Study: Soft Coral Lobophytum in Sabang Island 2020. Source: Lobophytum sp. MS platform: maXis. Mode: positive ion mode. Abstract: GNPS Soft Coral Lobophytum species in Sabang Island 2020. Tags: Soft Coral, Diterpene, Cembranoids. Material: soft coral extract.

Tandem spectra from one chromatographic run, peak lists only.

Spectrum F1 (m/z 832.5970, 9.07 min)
104.0804 : 31 / 132.0787 : 32 / 184.0547 : 38 / 624.4452 : 32 / 625.4529 : 22 / 665.4917 : 24 / 666.4674 : 28 / 706.4911 : 85 / 707.4965 : 31 / 746.5230 : 45 / 747.5280 : 23 / 829.6414 : 41 / 830.6439 : 22 / 832.5958 : 100

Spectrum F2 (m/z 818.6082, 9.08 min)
104.0803 : 23 / 132.0778 : 11 / 146.9596 : 21 / 184.0549 : 43 / 613.5559 : 12 / 635.5388 : 25 / 636.5400 : 12 / 759.5329 : 81 / 760.5364 : 41 / 761.5379 : 9 / 798.5893 : 31 / 799.5930 : 17 / 816.6024 : 100 / 818.6080 : 69

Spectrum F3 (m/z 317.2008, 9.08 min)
93.0418 : 60 / 105.0436 : 84 / 107.0587 : 52 / 119.0615 : 50 / 131.0620 : 55 / 133.0770 : 100 / 145.0789 : 65 / 147.0933 : 60 / 157.0799 : 60 / 159.0946 : 63 / 161.0754 : 51 / 171.0967 : 56 / 173.1120 : 53 / 175.0924 : 49

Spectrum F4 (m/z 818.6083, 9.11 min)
104.0805 : 22 / 132.0793 : 11 / 146.9599 : 22 / 184.0544 : 32 / 613.5547 : 10 / 635.5387 : 18 / 759.5328 : 57 / 760.5380 : 27 / 761.5345 : 9 / 798.5898 : 24 / 799.5948 : 15 / 815.5868 : 10 / 816.6025 : 100 / 818.6077 : 57

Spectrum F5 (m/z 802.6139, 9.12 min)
104.0806 : 16 / 132.0784 : 8 / 184.0542 : 24 / 185.0583 : 4 / 186.0596 : 3 / 800.6075 : 100 / 802.6162 : 16

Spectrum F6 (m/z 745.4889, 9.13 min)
184.0546 : 85 / 185.0574 : 5 / 309.2319 : 2 / 493.2747 : 23 / 494.2778 : 7 / 495.2806 : 2 / 745.4881 : 100

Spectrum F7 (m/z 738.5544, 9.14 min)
184.0542 : 67 / 243.1967 : 29 / 260.2238 : 100 / 261.2261 : 18 / 278.2362 : 22 / 280.2510 : 59 / 309.2318 : 15 / 376.3141 : 31 / 394.3259 : 22 / 522.4645 : 29 / 540.4757 : 33 / 541.4781 : 15 / 558.4861 : 42 / 559.4903 : 19

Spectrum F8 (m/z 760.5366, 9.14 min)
184.0541 : 23 / 185.0570 : 1 / 321.3026 : 1 / 346.2615 : 1 / 349.1899 : 5 / 350.1957 : 1 / 480.2937 : 1 / 580.4698 : 1 / 598.4811 : 2 / 599.4875 : 1 / 757.5773 : 5 / 758.5206 : 1 / 758.5842 : 4 / 760.5370 : 100

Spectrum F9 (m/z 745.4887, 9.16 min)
184.0546 : 100 / 185.0580 : 6 / 493.2739 : 9 / 494.2786 : 3 / 745.4886 : 41

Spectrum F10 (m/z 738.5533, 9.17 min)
182.0387 : 8 / 184.0545 : 100 / 260.2239 : 24 / 261.2267 : 6 / 280.2504 : 14 / 361.2657 : 27 / 362.2679 : 9 / 376.3143 : 8 / 522.4669 : 6 / 540.4794 : 6 / 558.4877 : 9 / 613.5555 : 8 / 679.4679 : 11 / 738.5425 : 13

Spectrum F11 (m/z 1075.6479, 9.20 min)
184.0525 : 2 / 311.2478 : 1 / 325.2034 : 2 / 387.2102 : 2 / 550.4907 : 2 / 577.4246 : 2 / 751.5629 : 1 / 818.6127 : 3 / 821.4228 : 2 / 911.5761 : 3 / 912.5700 : 3 / 1072.7649 : 1 / 1073.6743 : 1 / 1075.6442 : 100

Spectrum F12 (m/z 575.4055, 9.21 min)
107.0591 : 17 / 133.0779 : 9 / 145.0795 : 5 / 147.0956 : 6 / 159.0950 : 8 / 171.0970 : 6 / 173.1126 : 6 / 185.1141 : 6 / 211.1337 : 6 / 267.1977 : 6 / 289.1659 : 13 / 325.2035 : 100 / 326.2076 : 16 / 575.4084 : 28
